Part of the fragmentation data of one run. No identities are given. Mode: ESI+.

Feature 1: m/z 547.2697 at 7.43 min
184.1160[130] 357.7078[110] 433.1198[102] 462.1564[75] 465.1516[99] 487.0483[164] 488.3665[78] 489.1326[241] 490.3408[184] 491.2989[153] 528.2892[145] 529.3419[999] 530.4249[744] 537.9907[122]

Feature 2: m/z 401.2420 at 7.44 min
114.9799[29] 132.0068[170] 132.9908[26] 156.0069[116] 173.0332[999] 191.0441[30] 343.1896[119]

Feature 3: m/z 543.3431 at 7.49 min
283.2878[144] 292.9314[72] 297.2059[73] 384.2448[72] 405.3044[119] 437.5121[82] 458.0944[73] 461.1503[463] 484.4005[120] 485.2537[640] 487.2063[999] 525.3599[117] 526.5002[124] 534.8855[191]

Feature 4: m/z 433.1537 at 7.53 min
215.1284[35] 223.0604[25] 245.0132[31] 271.2001[24] 279.1131[92] 321.0446[110] 335.1617[180] 377.0773[999]

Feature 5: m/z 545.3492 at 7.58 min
353.1442[58] 401.6889[36] 424.7141[48] 428.2973[37] 463.2272[115] 485.2018[728] 486.2256[999] 487.1101[220] 489.1181[96] 500.9774[40] 505.0310[53] 527.4048[107] 528.3109[61] 545.3459[210]

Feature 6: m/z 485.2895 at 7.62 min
123.0264[34] 133.0955[999] 139.0562[48] 147.0808[89] 151.0609[38] 153.0853[32] 169.0734[155] 187.1738[67] 279.1397[32] 285.2657[33] 333.1868[170] 335.2097[79] 351.1927[391] 467.3291[61]

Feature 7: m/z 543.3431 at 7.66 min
354.4258[89] 367.2657[113] 416.0401[80] 458.1764[165] 459.1490[223] 461.2088[125] 483.1792[116] 485.2585[384] 487.1566[999] 500.2227[71] 501.4007[98] 525.3710[101] 526.3936[335] 535.1172[238]

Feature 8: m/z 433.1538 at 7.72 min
158.9728[24] 215.0574[112] 223.0546[86] 227.0035[22] 244.9911[114] 271.1898[79] 279.0884[321] 320.9464[299] 335.1018[677] 377.0381[999] 378.1171[38]

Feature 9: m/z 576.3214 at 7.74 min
433.3055[772] 491.2835[856] 494.1064[502] 495.0849[474] 516.1425[357] 517.3167[631] 518.2643[999] 519.0678[346] 532.2070[401] 558.3217[403] 559.3786[893] 560.2441[319] 561.7891[276] 567.6847[453]

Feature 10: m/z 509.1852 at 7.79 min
230.1732[147] 271.2568[87] 279.0561[68] 321.1362[88] 335.1105[254] 397.1581[158] 426.9976[89] 433.2078[70] 449.1127[85] 450.5001[88] 451.1060[134] 453.0704[999] 465.1000[77] 491.2176[155]

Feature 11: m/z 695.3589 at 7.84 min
566.3609[153] 591.2971[134] 597.5084[315] 610.2322[143] 613.2268[357] 619.4020[174] 635.3406[160] 637.2403[357] 651.1391[170] 659.2852[155] 664.4030[320] 677.6716[274] 678.5437[175] 686.5671[999]

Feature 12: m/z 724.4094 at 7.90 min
465.5159[83] 493.2556[65] 582.6394[64] 637.4828[999] 638.5021[164] 642.4075[70] 659.4208[61] 660.4296[73] 666.3707[192] 694.4337[122] 701.8555[102] 704.7067[67] 706.5144[186] 707.5569[65]

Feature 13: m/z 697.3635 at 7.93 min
179.8202[45] 252.9375[54] 276.1950[46] 284.0936[47] 310.0859[50] 469.0864[100] 525.1576[265] 597.3770[44] 625.9108[42] 659.2875[999] 660.2878[157]

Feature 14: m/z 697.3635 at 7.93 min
573.4772[55] 599.5248[28] 637.3600[468] 638.4055[242] 641.3322[42] 659.3164[999] 660.3688[311] 688.2701[36] 688.9147[39]

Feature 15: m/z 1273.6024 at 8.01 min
469.1485[31] 525.1633[142] 581.2371[431] 637.3151[999]

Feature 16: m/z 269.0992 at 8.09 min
123.1399[70] 205.2110[65] 209.2365[220] 210.2227[246] 211.0669[50] 213.1723[51] 225.2861[44] 227.1243[143] 233.2267[266] 237.2052[150] 240.1677[42] 251.1700[999] 252.2645[206] 253.1286[96]

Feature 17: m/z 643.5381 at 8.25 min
138.0658[32] 348.3484[140] 460.3672[999] 504.5006[355] 505.5481[32] 530.5892[91] 531.4249[721] 559.2066[58] 561.1569[75] 583.6674[52] 615.6141[470] 616.5548[41] 625.4889[49] 626.5493[66]

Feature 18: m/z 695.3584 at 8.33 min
476.1933[24] 575.1158[30] 597.6932[37] 599.2841[22] 610.3212[999] 611.2805[67] 613.1544[62] 635.1177[38] 636.9005[36] 637.6485[26] 639.3626[44] 651.1092[78] 677.2899[48] 678.1838[67]

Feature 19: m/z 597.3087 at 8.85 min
283.2972[130] 387.2928[118] 455.1397[999] 512.0429[282] 512.9400[130] 515.1026[381] 520.9653[116] 537.1984[408] 538.4456[197] 539.1788[734] 553.2098[271] 565.7909[164] 579.4148[341] 588.5630[121]

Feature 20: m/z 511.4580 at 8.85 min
116.8694[58] 128.9535[270] 143.0523[422] 161.0628[694] 162.9288[61] 196.7733[54] 212.8949[56] 330.2985[57] 355.1472[108] 367.1501[139] 371.1633[205] 425.1895[230] 436.0882[61] 455.2011[999]

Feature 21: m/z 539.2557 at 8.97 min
131.0459[100] 159.0503[533] 175.0396[178] 231.0499[375] 253.1704[213] 453.9525[160] 457.0384[120] 479.2121[104] 481.2514[239] 483.2086[999] 498.2803[65] 506.0800[52] 521.3678[64] 522.2802[76]

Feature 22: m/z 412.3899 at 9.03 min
128.9535[55] 189.0170[24] 295.1946[50] 301.1408[97] 311.2942[999] 313.2062[24]

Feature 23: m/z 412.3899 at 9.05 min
301.1412[74] 311.2443[999] 326.9214[29] 352.4022[21] 353.1259[116] 354.1685[75] 371.1898[66] 394.2306[42] 395.2820[50]

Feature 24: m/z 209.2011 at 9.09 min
97.1176[32] 110.9370[46] 135.1086[27] 139.1815[500] 149.0367[999] 151.1409[135] 167.0744[404] 191.0215[797] 192.2017[120]

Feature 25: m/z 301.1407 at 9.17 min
245.0781[7] 301.1414[999]

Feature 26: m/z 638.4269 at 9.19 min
165.0309[130] 166.0352[22] 241.0622[47] 297.1249[64] 298.1297[32] 353.1876[442] 354.1909[649] 393.0900[25] 525.2213[67] 526.1577[30] 526.2240[210] 581.2834[138] 582.1997[51] 582.2856[999]

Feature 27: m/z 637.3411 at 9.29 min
165.0310[27] 241.0625[19] 297.1250[33] 353.1878[412] 525.1528[13] 525.2214[88] 581.2014[38] 581.2828[570] 637.3419[999]

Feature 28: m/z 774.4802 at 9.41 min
595.0498[239] 689.2107[457] 690.1426[515] 692.4620[415] 693.2283[999] 714.2365[324] 715.2118[307] 716.1099[387] 717.0604[359] 718.3765[262] 730.6910[463] 742.5950[238] 757.7062[467] 759.2682[320]

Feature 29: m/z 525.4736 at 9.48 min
128.9536[373] 144.9281[100] 160.9866[69] 167.9793[136] 171.1494[207] 184.0736[119] 220.9712[267] 239.0476[92] 443.2049[999] 465.2363[311] 466.3141[67] 469.1168[473] 470.1208[93]

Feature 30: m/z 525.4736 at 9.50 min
168.0332[46] 385.1415[43] 435.4185[944] 443.1484[598] 444.2795[122] 465.1904[999] 466.2579[54] 467.2566[137] 468.1725[49] 469.0889[244] 470.1098[39] 493.4048[86] 507.3296[175] 508.3251[85]

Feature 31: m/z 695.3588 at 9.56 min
128.9538[67] 138.9945[34] 460.2570[999] 461.2599[311] 502.2669[100] 504.2851[258] 505.2860[69] 565.6354[37] 583.6602[40] 599.5792[39] 634.3589[35] 667.3096[41]

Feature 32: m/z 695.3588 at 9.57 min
414.3569[173] 460.3073[999] 461.2815[543] 483.7526[113] 502.3372[348] 504.3888[635] 505.3895[414] 597.5205[452] 610.1971[132] 613.2390[291] 621.4339[271] 635.2914[166] 637.3251[425] 664.9609[220]

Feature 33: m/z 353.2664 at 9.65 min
193.1912[143] 229.0894[106] 230.1092[151] 235.1662[119] 268.0639[141] 268.9572[137] 270.9510[153] 283.1842[120] 294.1807[180] 295.1125[285] 312.1043[108] 317.2832[110] 335.2773[999] 336.2235[288]

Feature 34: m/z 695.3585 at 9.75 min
327.2657[233] 531.1177[208] 597.5564[489] 610.3002[626] 611.1528[764] 613.2104[999] 621.4337[301] 635.2959[274] 636.1506[336] 637.1496[340] 651.0556[421] 665.2285[228] 676.9223[364] 677.6326[432]

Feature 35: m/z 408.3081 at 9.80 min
94.0261[114] 128.9534[134] 150.0893[119] 164.1047[152] 206.1503[117] 221.1750[198] 248.1620[340] 249.1656[211] 250.1781[999] 266.1725[599] 267.1761[477] 268.1784[201] 390.2979[110] 408.3040[293]

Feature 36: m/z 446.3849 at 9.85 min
175.0667[77] 351.2537[83] 361.1083[171] 362.1833[76] 365.2304[131] 378.9800[96] 386.1606[331] 387.1246[164] 388.0502[198] 411.3664[81] 428.2953[308] 429.2232[460] 430.0978[999] 438.0941[173]

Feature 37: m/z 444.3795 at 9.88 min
173.1248[239] 174.2049[608] 257.2906[999] 342.1784[536] 360.1652[449] 362.0048[562] 362.8705[996] 374.2545[237] 384.2330[305] 385.9955[918] 400.1163[764] 403.3133[697] 427.3705[898] 429.0029[956]

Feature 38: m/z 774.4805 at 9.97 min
482.0234[190] 672.5010[404] 689.0756[972] 690.1390[999] 692.1981[922] 693.1664[716] 702.0784[210] 714.2186[626] 716.4733[559] 731.0744[304] 739.4905[200] 754.3112[248] 756.5057[381] 757.4933[605]

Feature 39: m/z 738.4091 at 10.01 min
532.3784[39] 548.2568[999] 549.3289[208] 651.7737[26] 653.1937[73] 654.0283[26] 656.1620[41] 657.1151[57] 679.0779[32] 680.3835[47] 693.9451[35] 695.0571[30] 720.2947[25] 721.4817[72]

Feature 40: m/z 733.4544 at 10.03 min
184.0243[55] 604.3932[999] 648.2749[82] 649.2446[117] 651.1965[130] 652.1807[66] 660.3719[616] 673.1607[83] 674.2904[75] 675.4260[111] 714.9542[93] 715.7115[60] 716.4714[317] 723.2932[146]

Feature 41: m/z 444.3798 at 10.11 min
114.9800[22] 128.9534[80] 132.0067[181] 133.0043[24] 156.0068[110] 173.0331[999] 174.0266[77] 174.0389[123] 175.0289[130] 191.0435[25] 311.2950[41] 359.1481[24] 386.2387[132]

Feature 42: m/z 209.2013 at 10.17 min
83.0970[21] 99.1099[63] 124.1389[26] 126.0987[71] 140.1325[26] 149.0107[861] 162.1864[30] 163.1655[50] 167.1050[552] 179.1908[40] 191.1833[999] 191.9171[40]

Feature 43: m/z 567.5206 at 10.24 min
286.1909[999] 391.3430[201] 481.8330[295] 483.0070[497] 485.2183[490] 491.5640[280] 499.0919[212] 507.4391[373] 508.4237[324] 509.2600[848] 526.8919[264] 549.1510[341] 550.4139[264] 551.6414[297]

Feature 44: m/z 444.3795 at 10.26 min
257.2860[489] 313.1916[279] 325.1978[228] 346.8832[222] 359.1817[459] 363.0604[425] 376.0269[250] 384.8405[913] 386.2269[199] 387.1378[451] 426.0275[455] 427.2328[999] 429.2028[406] 435.7274[212]

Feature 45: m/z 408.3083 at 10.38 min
220.2315[193] 221.1849[506] 249.2436[566] 250.2635[999] 266.1647[495] 295.1817[210] 322.9805[308] 327.0450[151] 334.3435[173] 350.9659[136] 362.3961[921] 365.3391[176] 390.2561[408] 391.3761[412]

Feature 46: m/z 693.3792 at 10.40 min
437.8033[259] 608.0721[505] 608.9886[377] 611.2244[999] 612.3777[479] 619.4365[245] 633.0085[289] 634.0944[302] 635.2192[638] 636.1005[282] 649.2817[309] 675.4836[398] 676.4293[505] 684.5038[201]

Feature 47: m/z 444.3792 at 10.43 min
285.1343[229] 310.3008[290] 311.3294[708] 312.3289[190] 359.0774[313] 359.9730[197] 362.9952[999] 370.4315[252] 373.8368[347] 386.1842[791] 387.0200[265] 403.2845[367] 427.3033[346] 429.0743[591]

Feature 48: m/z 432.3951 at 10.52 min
311.2946[212] 312.2977[537] 313.3008[999] 432.3947[627]

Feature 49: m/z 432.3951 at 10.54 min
311.3030[290] 312.2747[733] 313.2846[999] 415.2023[28]

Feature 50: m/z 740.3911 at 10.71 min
309.3812[130] 549.3074[426] 550.3422[999] 634.9534[133] 655.1896[301] 656.0197[148] 658.2815[179] 659.2186[159] 680.5518[156] 682.2404[287] 683.2581[111] 696.9838[170] 722.3840[222] 723.6113[667]

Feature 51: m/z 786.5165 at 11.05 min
601.7059[263] 701.2383[864] 702.2228[326] 704.5766[440] 705.5146[999] 710.3461[225] 725.1860[187] 726.3308[372] 728.6238[190] 729.5605[241] 730.5428[285] 742.2859[304] 768.5837[229] 769.6127[276]

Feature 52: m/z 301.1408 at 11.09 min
170.9635[322] 173.1998[150] 189.1316[390] 219.1409[653] 228.1786[181] 230.2239[362] 240.2094[999] 242.1772[257] 243.1045[338] 255.1488[115] 259.3150[201] 273.1144[234] 283.2763[540] 284.2059[154]

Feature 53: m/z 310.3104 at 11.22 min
114.0824[296] 128.1433[532] 142.0622[834] 156.1014[999] 184.2151[411] 198.1959[491] 226.2203[348] 239.2391[177] 240.2289[435] 247.2127[914] 254.2922[638] 265.1715[227] 292.2434[459] 293.2455[293]

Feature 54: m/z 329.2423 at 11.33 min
119.1029[88] 163.1625[125] 174.9777[245] 187.1650[168] 219.1665[109] 244.9731[125] 252.9552[999] 255.2341[97] 269.3333[200] 270.0956[136] 273.1680[206] 287.2817[115] 311.3306[701] 312.2058[93]

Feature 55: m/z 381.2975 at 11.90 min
128.9254[128] 225.2315[92] 239.1578[126] 253.2367[132] 265.3172[108] 296.9143[386] 299.0357[127] 321.1352[215] 322.6809[332] 323.3719[97] 339.0904[154] 345.4138[129] 363.2653[999] 364.3207[117]

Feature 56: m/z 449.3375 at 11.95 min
129.0126[486] 289.1875[288] 291.1295[232] 308.3162[315] 364.0345[336] 364.9879[375] 367.1513[576] 389.2826[268] 391.0328[503] 391.9620[207] 413.4442[223] 431.4247[999] 432.3829[497] 433.0885[257]

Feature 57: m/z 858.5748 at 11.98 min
640.3600[328] 643.3018[353] 644.1783[300] 673.6211[545] 771.5851[640] 772.6990[347] 773.8462[715] 776.1677[570] 777.0751[738] 798.2113[343] 800.2176[413] 801.1177[510] 802.3988[999] 840.3810[517]

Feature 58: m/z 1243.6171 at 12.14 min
434.1331[24] 509.2449[26] 510.1560[31] 565.2078[26] 621.2559[479] 622.3315[999] 623.3724[423]

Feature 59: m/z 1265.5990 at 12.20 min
643.3555[555] 644.3379[999] 645.3326[591]

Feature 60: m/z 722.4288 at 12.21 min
184.1798[184] 335.3272[114] 476.1089[127] 621.4105[661] 659.1842[132] 662.6133[129] 663.3223[235] 664.2933[133] 676.5287[133] 677.4232[223] 679.5275[160] 702.2457[256] 704.8853[306] 705.5499[999]

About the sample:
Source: Homo sapiens
MS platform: LTQ Orbitrap Velos
Method: positive ion mode lipidomics, LC-MS/MS
Material: cultured cells (lipid extract)
Strain: Huh7 cell line
Treatment: mock infection
Time: 24 h post infection
Data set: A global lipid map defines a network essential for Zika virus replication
